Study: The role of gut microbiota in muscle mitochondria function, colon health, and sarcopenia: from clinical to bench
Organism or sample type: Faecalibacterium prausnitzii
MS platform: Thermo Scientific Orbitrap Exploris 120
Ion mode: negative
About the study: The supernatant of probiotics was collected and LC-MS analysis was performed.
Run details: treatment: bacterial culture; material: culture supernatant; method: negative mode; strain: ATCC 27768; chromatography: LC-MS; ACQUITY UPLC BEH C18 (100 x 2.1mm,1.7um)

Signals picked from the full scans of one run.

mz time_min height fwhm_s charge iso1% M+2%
531.2 4.07 7.5e5 5 1 46 -
266.6 4.07 6.5e5 3 - - -
359.2 4.07 5.0e5 5 - - -
358.1 4.07 4.8e5 5 - - -
657.3 4.07 3.8e5 7 - - -
377.1 4.07 3.8e5 3 - - -
556.2 4.07 3.7e5 3 - - -
186.0 4.07 2.9e5 4 - - -
297.1 4.07 2.8e5 3 - - -
509.2 4.07 2.7e5 4 - - -
714.3 4.07 2.4e5 4 - - -
434.1 4.07 1.8e5 3 - - -
461.2 4.08 2.0e6 3 - - -
470.2 4.08 1.2e6 2 - - -
698.3 4.08 9.4e5 3 1 32 -
429.2 4.08 7.4e5 6 - - -
284.1 4.08 5.2e5 3 - - -
685.3 4.08 5.2e5 4 1 44 28
470.7 4.08 4.9e5 3 - - -
941.5 4.08 3.9e5 3 1 40 -
361.1 4.08 3.4e5 6 - - -
320.1 4.08 3.3e5 3 - - -
438.1 4.08 3.2e5 3 - - -
475.2 4.08 3.2e5 7 1 33 -
711.4 4.08 3.0e5 3 1 71 -
330.1 4.08 3.0e5 5 - - -
184.1 4.08 2.8e5 4 - - -
283.3 4.08 2.6e5 10 - - -
449.2 4.08 2.2e5 3 - - -
411.1 4.08 1.7e5 4 - - -
595.8 4.08 1.6e5 3 - - -
212.0 4.08 1.6e5 10 - - -
246.1 4.09 1.8e6 2 - - -
445.2 4.09 1.2e6 5 1 20 -
609.3 4.09 1.0e6 3 - - -
490.2 4.09 9.0e5 3 1 23 -
392.1 4.09 8.3e5 3 - - -
188.0 4.09 7.6e5 3 - - -
379.1 4.09 5.2e5 3 1 19 -
731.3 4.09 4.7e5 4 1 38 -
365.2 4.09 4.6e5 3 - - -
255.2 4.09 4.3e5 10 - - -
391.1 4.09 3.9e5 10 - - -
538.2 4.09 3.8e5 3 1 18 -
586.2 4.09 3.2e5 5 - - -
633.3 4.09 3.2e5 3 - - -
145.1 4.09 2.8e5 3 - - -
670.3 4.09 2.8e5 3 - - -
230.1 4.09 2.7e5 3 - - -
289.1 4.09 2.6e5 3 - - -
411.2 4.09 2.3e5 5 - - -
365.7 4.09 2.0e5 3 - - -
617.3 4.09 1.9e5 13 - - -
538.7 4.09 1.8e5 4 - - -
144.0 4.09 1.8e5 3 - - -
806.4 4.09 1.4e5 3 - - -
413.7 4.09 1.4e5 3 - - -
468.1 4.09 1.3e5 6 - - -
630.3 4.10 2.8e6 3 - - -
439.1 4.10 1.4e6 3 1 21 -
314.6 4.10 1.3e6 3 - - -
651.3 4.10 1.1e6 3 1 32 -
321.0 4.10 8.6e5 3 - - -
609.8 4.10 6.3e5 3 - - -
421.0 4.10 3.6e5 5 - - -
313.2 4.10 3.6e5 3 - - -
420.7 4.10 3.3e5 3 - - -
543.2 4.10 3.1e5 3 - - -
632.3 4.10 2.0e5 3 - - -
749.3 4.10 1.7e5 4 - - -
707.8 4.10 1.6e5 3 - - -
463.2 4.11 1.8e6 3 1 21 -
573.2 4.11 1.4e6 3 - - -
644.3 4.11 1.2e6 3 1 37 -
216.9 4.11 5.9e5 3 - - -
288.0 4.11 4.0e5 3 - - -
742.3 4.11 2.8e5 3 - - -
728.3 4.11 2.7e5 7 - - -
561.2 4.11 2.7e5 8 - - -
348.7 4.11 2.2e5 3 - - -
671.2 4.11 2.0e5 3 1 30 -
286.1 4.11 1.9e5 3 - - -
455.1 4.11 1.9e5 3 - - -
383.2 4.11 1.9e5 3 - - -
494.7 4.11 1.6e5 5 - - -
649.0 4.11 1.6e5 5 - - -
259.1 4.11 1.5e5 4 - - -
462.2 4.12 1.5e6 3 - - -
304.1 4.12 1.2e6 3 - - -
324.0 4.12 9.3e5 3 - - -
174.9 4.12 8.4e5 3 - - -
443.1 4.12 5.3e5 3 - - -
567.1 4.12 2.5e5 2 - - -
189.1 4.12 2.3e5 5 - - -
324.5 4.12 1.9e5 3 - - -
425.7 4.12 1.4e5 3 - - -
371.2 4.13 2.7e6 3 1 17 -
215.0 4.13 2.2e6 3 - - -
404.1 4.13 1.8e6 2 - - -
256.1 4.13 1.5e6 3 - - -
259.0 4.13 9.8e5 5 - - -
499.2 4.13 8.9e5 3 1 20 -
358.2 4.13 6.0e5 3 - - -
469.1 4.13 5.8e5 2 - - -
444.2 4.13 4.8e5 4 - - -
597.1 4.13 4.5e5 2 - - -
762.4 4.13 4.5e5 4 1 47 -
353.1 4.13 4.1e5 3 - - -
587.2 4.13 4.1e5 3 - - -
717.3 4.13 3.8e5 3 1 52 -
287.1 4.13 3.8e5 3 - - -
181.0 4.13 3.2e5 2 - - -
427.1 4.13 2.6e5 3 - - -
137.0 4.13 2.4e5 4 - - -
358.7 4.13 2.2e5 2 - - -
555.1 4.13 2.2e5 4 - - -
487.2 4.13 1.9e5 3 - - -
212.1 4.13 1.7e5 4 - - -
127.0 4.13 1.6e5 6 - - -
483.7 4.13 1.6e5 3 - - -
481.1 4.13 1.5e5 7 - - -
528.2 4.13 1.3e5 4 - - -
566.3 4.14 2.6e6 3 1 16 -
566.8 4.14 1.5e6 3 - - -
269.0 4.14 9.9e5 3 - - -
433.1 4.14 7.3e5 3 - - -
592.2 4.14 6.5e5 3 1 32 -
347.1 4.14 4.7e5 3 1 27 -
457.2 4.14 3.2e5 9 - - -
647.8 4.14 3.1e5 5 - - -
433.7 4.14 2.7e5 3 - - -
765.3 4.14 2.4e5 3 - - -
516.2 4.14 2.0e5 3 - - -
546.2 4.14 2.0e5 3 - - -
718.8 4.14 1.9e5 4 - - -
407.1 4.14 1.5e5 5 - - -
267.1 4.14 1.3e5 5 - - -
558.2 4.16 2.5e6 3 - - -
502.2 4.16 1.6e6 3 1 27 -
647.2 4.16 1.1e6 2 1 23 -
381.0 4.16 7.4e5 3 - - -
377.1 4.16 6.1e5 3 - - -
247.0 4.16 4.5e5 3 - - -
426.6 4.16 3.8e5 4 - - -
319.1 4.16 3.3e5 6 - - -
458.1 4.16 2.8e5 3 - - -
314.1 4.16 2.4e5 3 - - -
331.1 4.16 2.3e5 7 - - -
655.8 4.16 1.7e5 4 - - -
478.1 4.16 1.5e5 5 - - -
758.3 4.16 1.4e5 5 - - -
472.2 4.16 1.4e5 5 - - -
576.3 4.16 1.4e5 3 - - -
294.1 4.16 1.4e5 7 - - -
706.3 4.16 1.3e5 7 - - -
461.2 4.17 2.3e6 3 - - -
79.0 4.17 8.6e5 4 - - -
388.1 4.17 5.3e5 3 - - -
415.1 4.17 5.1e5 4 - - -
418.1 4.17 4.6e5 3 - - -
513.1 4.17 3.6e5 5 - - -
469.5 4.17 3.5e5 3 - - -
525.2 4.17 3.0e5 3 1 23 -
280.1 4.17 2.7e5 4 - - -
157.0 4.17 2.4e5 3 - - -
349.1 4.17 2.2e5 3 - - -
633.2 4.17 2.1e5 3 1 39 -
409.1 4.17 2.1e5 5 - - -
253.0 4.17 2.0e5 3 - - -
697.3 4.17 2.0e5 4 - - -
415.7 4.17 1.9e5 3 - - -
273.1 4.17 1.8e5 3 - - -
169.0 4.17 1.3e5 5 - - -
233.0 4.18 1.8e6 3 - - -
306.1 4.18 1.6e6 5 - - -
460.2 4.18 1.1e6 3 - - -
360.1 4.18 7.1e5 5 - - -
856.4 4.18 4.9e5 4 - - -
413.2 4.18 3.4e5 4 1 38 -
292.1 4.18 3.3e5 3 - - -
419.1 4.18 3.2e5 4 1 32 -
399.1 4.18 2.5e5 4 - - -
663.3 4.18 2.4e5 3 - - -
494.1 4.18 2.3e5 3 - - -
632.2 4.18 2.2e5 5 - - -
371.7 4.18 2.1e5 2 - - -
713.3 4.18 2.1e5 4 1 43 -
365.1 4.18 1.9e5 7 - - -
453.2 4.18 1.9e5 2 1 30 -
603.3 4.18 1.8e5 4 - - -
558.7 4.18 1.8e5 3 - - -
590.2 4.18 1.4e5 6 - - -
374.1 4.19 1.8e6 3 - - -
263.0 4.19 1.3e6 3 - - -
363.7 4.19 3.4e5 3 1 14 -
546.2 4.19 2.7e5 5 - - -
427.7 4.19 1.6e5 3 - - -
333.1 4.20 2.5e6 3 1 9 -
503.7 4.20 1.1e6 3 - - -
497.1 4.20 5.6e5 3 1 22 -
847.4 4.20 4.7e5 4 1 45 -
504.2 4.20 4.4e5 3 - - -
827.3 4.20 4.2e5 4 1 37 -
630.2 4.20 4.0e5 3 - - -
847.9 4.20 3.8e5 4 - - -
343.2 4.20 3.8e5 4 - - -
440.7 4.20 3.2e5 4 - - -
437.6 4.20 2.1e5 3 - - -
562.2 4.20 2.1e5 4 - - -
499.7 4.20 2.0e5 5 - - -
641.2 4.20 1.8e5 3 - - -
638.3 4.20 1.5e5 4 - - -
867.4 4.20 1.5e5 7 1 65 -
394.6 4.20 1.5e5 3 - - -
582.3 4.20 1.4e5 8 - - -
681.4 4.20 1.4e5 3 - - -
424.2 4.20 1.3e5 5 - - -
327.6 4.21 2.4e6 3 - - -
446.2 4.21 6.7e5 3 1 35 -
245.0 4.21 3.5e5 4 - - -
589.2 4.21 2.9e5 4 - - -
677.2 4.21 2.0e5 3 1 45 -
337.1 4.21 1.8e5 6 - - -
139.0 4.21 1.4e5 5 - - -
274.1 4.22 1.5e6 3 - - -
429.1 4.22 9.9e5 3 1 17 -
446.6 4.22 4.6e5 3 - - -
629.3 4.22 4.5e5 3 - - -
283.1 4.22 2.6e5 6 - - -
366.6 4.22 1.4e5 3 - - -
479.2 4.22 1.4e5 3 - - -
232.1 4.23 2.3e6 3 - - -
734.3 4.23 1.8e6 3 1 33 -
544.2 4.23 1.3e6 3 1 31 -
385.2 4.23 1.3e6 3 - - -
300.0 4.23 1.1e6 4 - - -
509.7 4.23 5.3e5 3 - - -
431.2 4.23 5.1e5 4 - - -
609.8 4.23 3.7e5 3 - - -
189.0 4.23 3.6e5 3 - - -
489.7 4.23 3.1e5 3 1 36 -
271.6 4.23 2.9e5 3 - - -
496.2 4.23 2.2e5 7 - - -
467.1 4.23 2.1e5 3 - - -
417.7 4.23 2.0e5 3 - - -
522.7 4.23 1.9e5 3 - - -
650.3 4.23 1.9e5 5 - - -
721.2 4.23 1.7e5 3 - - -
421.7 4.23 1.3e5 5 - - -
507.7 4.23 1.3e5 5 - - -
392.7 4.24 1.4e6 3 - - -
417.2 4.24 8.7e5 3 - - -
548.2 4.24 8.1e5 3 - - -
303.1 4.24 6.2e5 3 - - -
393.2 4.24 6.1e5 3 - - -
786.4 4.24 5.0e5 3 1 44 -
305.1 4.24 4.4e5 3 - - -
335.1 4.24 3.8e5 5 - - -
395.1 4.24 3.7e5 5 - - -
384.2 4.24 3.1e5 3 - - -
483.2 4.24 2.1e5 3 - - -
560.2 4.24 1.9e5 3 - - -
610.3 4.24 1.9e5 3 - - -
315.1 4.24 1.7e5 3 - - -
403.2 4.24 1.4e5 4 - - -
455.2 4.24 1.3e5 3 - - -
513.7 4.24 1.3e5 5 - - -
271.1 4.24 1.3e5 7 - - -
474.2 4.26 1.2e6 5 - - -
404.1 4.26 1.1e6 3 - - -
317.1 4.26 1.1e6 3 1 17 -
230.1 4.26 1.0e6 4 1 11 -
598.3 4.26 1.0e6 3 1 26 -
280.1 4.26 9.1e5 3 - - -
458.0 4.26 6.8e5 3 - - -
596.3 4.26 6.3e5 3 - - -
244.0 4.26 6.3e5 5 - - -
443.2 4.26 4.6e5 3 - - -
391.2 4.26 4.4e5 5 - - -
298.1 4.26 4.4e5 3 - - -
783.4 4.26 4.3e5 4 1 30 -
249.0 4.26 3.9e5 3 - - -
535.2 4.26 3.8e5 3 - - -
457.2 4.26 3.7e5 3 - - -
427.2 4.26 3.6e5 4 1 30 -
667.3 4.26 3.0e5 3 1 34 -
596.8 4.26 2.8e5 3 - - -
461.7 4.26 2.7e5 3 - - -
633.3 4.26 2.7e5 3 - - -
391.7 4.26 2.5e5 4 - - -
416.7 4.26 2.2e5 3 - - -
642.3 4.26 2.0e5 3 1 32 -
431.7 4.26 1.9e5 4 - - -
530.3 4.26 1.7e5 3 - - -
406.2 4.26 1.6e5 7 - - -
495.7 4.26 1.6e5 3 - - -
432.7 4.26 1.5e5 3 - - -
855.4 4.26 1.5e5 3 - - -
538.1 4.26 1.3e5 3 - - -
386.1 4.27 2.5e6 3 1 15 -
236.0 4.27 1.9e6 3 1 7 4
260.0 4.27 1.2e6 3 - - -
519.3 4.27 1.1e6 3 1 15 -
490.2 4.27 1.0e6 3 1 31 6
290.1 4.27 6.7e5 3 - - -
428.7 4.27 6.6e5 3 - - -
519.8 4.27 6.3e5 3 - - -
246.1 4.27 5.4e5 3 - - -
361.1 4.27 4.5e5 3 - - -
469.1 4.27 4.3e5 3 - - -
184.1 4.27 3.8e5 5 - - -
256.1 4.27 3.4e5 3 - - -
432.2 4.27 2.8e5 4 - - -
858.4 4.27 2.7e5 4 - - -
228.1 4.27 2.7e5 5 - - -
455.7 4.27 2.6e5 4 - - -
291.1 4.27 2.3e5 5 - - -
775.3 4.27 2.1e5 3 1 47 -
115.0 4.27 2.1e5 6 - - -
407.7 4.27 2.1e5 3 - - -
426.1 4.27 1.9e5 5 - - -
329.0 4.27 1.9e5 3 - - -
269.1 4.27 1.9e5 6 - - -
251.0 4.27 1.9e5 3 - - -
214.1 4.27 1.9e5 4 - - -
775.8 4.27 1.8e5 3 - - -
535.7 4.27 1.8e5 3 - - -
456.2 4.27 1.7e5 5 - - -
531.8 4.27 1.4e5 3 - - -
347.2 4.28 1.5e6 3 1 13 -
510.2 4.28 1.0e6 3 1 14 -
357.1 4.28 7.0e5 3 - - -
715.3 4.28 6.6e5 3 1 32 -
239.0 4.28 6.4e5 3 - - -
218.0 4.28 5.7e5 3 - - -
510.7 4.28 4.5e5 3 - - -
219.1 4.28 4.4e5 5 - - -
302.1 4.28 3.4e5 3 - - -
357.6 4.28 3.0e5 3 - - -
436.2 4.28 2.5e5 3 - - -
453.1 4.28 2.0e5 3 - - -
562.7 4.28 1.8e5 3 - - -
341.1 4.29 1.1e6 3 1 13 -
308.6 4.29 1.1e6 3 - - -
401.1 4.29 1.0e6 3 1 16 -
287.1 4.29 8.5e5 5 - - -
113.0 4.29 7.7e5 3 - - -
325.5 4.29 5.8e5 3 - - -
652.1 4.29 4.4e5 4 1 27 16
309.1 4.29 2.9e5 3 - - -
495.7 4.29 2.7e5 3 - - -
262.1 4.29 2.6e5 7 - - -
597.2 4.29 1.6e5 5 - - -
326.0 4.29 1.5e5 3 - - -
683.3 4.29 1.4e5 3 - - -
422.1 4.29 1.4e5 6 - - -
442.2 4.30 1.6e6 3 - - -
884.4 4.30 1.2e6 3 1 37 13
403.6 4.30 9.5e5 3 - - -
131.0 4.30 9.3e5 3 - - -
273.1 4.30 7.0e5 5 - - -
257.1 4.30 7.0e5 3 - - -
199.0 4.30 6.8e5 4 - - -
808.3 4.30 5.9e5 3 1 40 -
255.2 4.30 4.3e5 9 - - -
372.1 4.30 3.2e5 7 - - -
242.1 4.30 2.3e5 3 - - -
329.1 4.30 2.0e5 5 - - -
400.7 4.30 1.9e5 3 - - -
614.3 4.30 1.7e5 3 - - -
364.1 4.30 1.4e5 6 - - -
567.3 4.31 2.9e6 3 1 10 -
354.1 4.31 1.4e6 3 1 12 -
459.1 4.31 1.1e6 3 - - -
293.0 4.31 6.7e5 3 - - -
501.2 4.31 6.3e5 6 - - -
374.1 4.31 4.7e5 3 - - -
616.3 4.31 4.5e5 3 - - -
489.1 4.31 3.0e5 5 - - -
283.3 4.31 2.9e5 41 - - -
707.3 4.31 2.8e5 3 1 25 -
1134.5 4.31 2.7e5 3 1 55 -
512.7 4.31 2.6e5 3 - - -
720.3 4.31 2.6e5 3 - - -
572.2 4.31 2.1e5 7 - - -
472.2 4.31 2.0e5 8 - - -
802.3 4.31 1.8e5 3 - - -
423.1 4.31 1.5e5 5 - - -
513.2 4.31 1.4e5 6 - - -
675.3 4.31 1.3e5 7 - - -
736.3 4.32 1.4e6 3 1 33 -
304.1 4.32 8.1e5 3 - - -
376.1 4.32 7.7e5 3 - - -
417.2 4.32 6.7e5 3 - - -
1094.5 4.32 6.3e5 3 1 79 -
625.2 4.32 5.9e5 4 1 27 -
411.7 4.32 3.8e5 3 - - -
473.2 4.32 3.7e5 4 - - -
292.1 4.32 3.3e5 3 - - -
446.1 4.32 3.3e5 4 - - -
